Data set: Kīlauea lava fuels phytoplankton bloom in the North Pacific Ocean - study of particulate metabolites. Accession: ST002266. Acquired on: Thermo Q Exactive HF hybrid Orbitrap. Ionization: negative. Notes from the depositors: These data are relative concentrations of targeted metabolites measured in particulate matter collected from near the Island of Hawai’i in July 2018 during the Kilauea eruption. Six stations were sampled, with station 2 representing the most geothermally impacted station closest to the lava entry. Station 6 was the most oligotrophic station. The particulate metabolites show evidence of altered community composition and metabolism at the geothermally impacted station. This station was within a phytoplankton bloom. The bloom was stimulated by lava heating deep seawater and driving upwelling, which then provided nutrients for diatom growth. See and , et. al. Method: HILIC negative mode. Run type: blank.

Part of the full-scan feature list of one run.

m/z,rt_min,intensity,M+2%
336.3277,8.12,5.9e4,-
174.9542,8.14,2.6e5,-
242.8733,8.14,7.1e4,-
265.1483,8.14,6.3e4,-
233.9243,8.15,7.5e4,-
187.0611,8.17,5.1e4,-
61.1147,8.19,3.2e5,-
61.0170,8.19,2.9e5,-
132.0558,8.19,1.5e5,-
192.9110,8.19,9.1e4,-
112.9846,8.19,5.2e4,-
60.9671,8.20,2.7e5,-
61.0024,8.20,2.5e5,-
188.0924,8.20,6.8e4,-
146.0451,8.22,1.7e5,-
366.0359,8.22,8.3e4,-
236.8708,8.22,7.7e4,-
109.0397,8.23,2.4e5,-
346.8724,8.23,1.8e5,-
91.0290,8.23,1.2e5,-
157.0505,8.23,7.7e4,-
140.0708,8.25,1.2e5,-
227.2014,8.25,9.7e4,-
222.9151,8.25,7.8e4,-
199.1700,8.26,1.0e5,-
95.9750,8.26,5.9e4,-
102.0550,8.28,1.8e5,-
293.1765,8.28,1.1e5,-
165.0188,8.28,8.1e4,-
210.0593,8.29,2.2e5,-
348.8700,8.29,1.3e5,-
227.7712,8.29,7.9e4,-
190.9184,8.29,7.6e4,-
120.0445,8.29,6.8e4,-
242.1036,8.31,9.5e4,-
179.0557,8.32,1.3e5,-
210.9317,8.32,9.1e4,-
233.1547,8.32,8.6e4,-
265.1484,8.32,7.6e4,-
180.9575,8.32,6.7e4,-
355.0989,8.34,6.6e4,-
129.0912,8.36,9.6e4,-
338.9100,8.36,7.3e4,-
136.9359,8.36,7.3e4,-
235.1212,8.37,9.4e4,-
98.0237,8.37,8.4e4,-
212.8345,8.37,8.0e4,-
196.9033,8.37,6.7e4,-
140.9647,8.39,9.3e4,-
155.9462,8.40,2.1e5,-
135.0290,8.40,1.7e5,-
125.8991,8.40,1.6e5,-
266.0386,8.40,9.3e4,-
228.9155,8.40,7.3e4,-
242.8734,8.40,6.1e4,-
208.9344,8.42,1.7e5,-
156.9429,8.43,2.3e5,-
105.9349,8.43,2.2e5,-
214.0804,8.45,2.5e5,-
61.0272,8.45,1.8e5,-
201.1128,8.45,9.3e4,-
426.8391,8.46,9.5e4,-
76.9902,8.46,9.0e4,-
174.9616,8.46,8.0e4,-
107.0492,8.46,7.3e4,-
211.2818,8.46,6.8e4,-
292.8920,8.48,1.8e5,-
134.9597,8.48,1.8e5,-
61.0359,8.48,1.5e5,-
103.9979,8.48,1.0e5,-
161.0450,8.48,8.3e4,-
167.0534,8.48,6.9e4,-
199.1700,8.48,6.4e4,-
148.9611,8.49,1.6e5,-
60.9750,8.49,7.5e4,-
268.0716,8.51,1.3e5,-
250.1451,8.51,7.5e4,-
60.9670,8.53,1.6e5,-
240.0225,8.53,1.1e5,-
305.9946,8.53,8.6e4,-
366.0358,8.54,6.2e4,-
93.0447,8.56,2.8e5,-
132.9834,8.56,8.3e4,-
61.0269,8.57,1.9e5,-
214.8324,8.57,6.1e4,-
61.0171,8.59,3.0e5,-
256.0863,8.59,1.9e5,-
150.9373,8.59,1.3e5,-
212.9375,8.59,7.6e4,-
129.0547,8.60,5.0e4,-
98.0236,8.62,9.1e4,-
115.0391,8.63,9.4e4,-
84.0079,8.63,9.2e4,-
154.0866,8.63,5.2e4,-
255.8820,8.65,1.9e5,-
101.0233,8.65,8.6e4,-
60.9793,8.66,9.0e4,-
260.7808,8.66,8.8e4,-
102.9875,8.66,7.3e4,-
304.6807,8.70,1.4e5,-
171.1384,8.70,1.0e5,-
198.7987,8.70,6.6e4,-
171.8471,8.71,3.2e5,-
137.9398,8.71,9.0e4,-
60.9671,8.73,2.9e5,-
300.6839,8.74,3.2e5,-
220.7666,8.74,2.4e5,-
61.0269,8.74,1.9e5,-
200.8227,8.74,7.6e4,-
307.6778,8.76,1.5e5,-
389.6695,8.76,1.3e5,-
61.0091,8.76,1.3e5,-
226.7607,8.76,1.2e5,-
370.6476,8.76,1.1e5,-
216.8979,8.76,9.0e4,-
124.1209,8.78,2.1e5,-
294.6912,8.78,1.7e5,-
282.7125,8.78,1.6e5,-
223.8938,8.78,1.5e5,-
393.9135,8.78,1.2e5,-
391.6674,8.78,1.2e5,-
256.8793,8.78,1.1e5,-
259.8275,8.78,9.5e4,-
382.6228,8.78,9.2e4,-
257.8294,8.78,9.0e4,-
182.8400,8.78,7.4e4,-
220.8939,8.78,7.0e4,-
181.8417,8.79,2.1e5,-
219.8978,8.79,1.5e5,-
218.8961,8.79,1.4e5,-
368.6473,8.79,1.3e5,-
286.7316,8.79,1.2e5,-
268.7323,8.79,1.1e5,-
196.0646,8.79,1.0e5,-
243.7658,8.79,1.0e5,-
176.8491,8.79,9.7e4,-
77.9685,8.79,7.9e4,-
84.0079,8.79,7.5e4,-
358.8566,8.79,7.2e4,-
280.7145,8.81,3.2e5,-
366.6475,8.81,1.6e5,-
227.7707,8.81,1.3e5,-
284.7336,8.81,9.0e4,-
117.0910,8.81,6.2e4,-
362.6510,8.81,5.8e4,-
302.6821,8.82,1.5e5,-
129.0912,8.82,9.6e4,-
367.6487,8.82,8.9e4,-
216.8006,8.82,7.2e4,-
80.9289,8.82,6.4e4,-
394.8179,8.84,3.1e5,-
179.8437,8.84,2.2e5,-
253.8839,8.84,1.8e5,-
60.9739,8.84,1.2e5,-
276.7185,8.85,1.5e5,-
364.6489,8.85,1.2e5,-
178.8479,8.85,9.7e4,-
60.9670,8.87,2.1e5,-
61.0359,8.87,1.7e5,-
256.7846,8.87,9.6e4,-
60.9787,8.87,9.2e4,-
171.1384,8.87,7.3e4,-
268.7399,8.88,1.5e5,-
61.0018,8.90,2.8e5,-
107.0353,8.90,2.2e5,-
109.0397,8.90,1.8e5,-
61.0088,8.90,1.2e5,-
91.0290,8.90,7.6e4,-
211.2819,8.90,7.5e4,-
306.6785,8.91,9.8e4,-
132.0558,8.91,9.3e4,-
242.1037,8.91,5.8e4,-
260.7809,8.93,1.0e5,-
60.9760,8.93,9.3e4,-
258.7826,8.95,1.5e5,-
266.7415,8.95,1.2e5,-
61.0082,8.96,1.1e5,-
116.9334,8.98,2.1e5,-
60.9670,8.98,1.9e5,-
137.0347,8.98,9.8e4,-
269.9611,8.99,4.8e4,-
305.9945,9.02,6.9e4,-
61.0016,9.06,3.2e5,-
95.9750,9.06,8.2e4,-
117.0910,9.06,6.9e4,-
99.9246,9.07,8.2e4,-
240.8710,9.09,1.1e5,-
115.0391,9.09,8.6e4,-
188.9540,9.09,8.1e4,-
61.0049,9.10,9.9e4,-
147.0292,9.10,9.0e4,-
266.0384,9.10,7.4e4,-
234.8723,9.10,6.8e4,-
184.0612,9.10,5.9e4,-
103.9979,9.12,9.2e4,-
114.0550,9.12,8.6e4,-
164.0347,9.13,1.2e5,-
120.0927,9.13,1.2e5,-
233.1547,9.13,1.1e5,-
61.0170,9.15,2.8e5,-
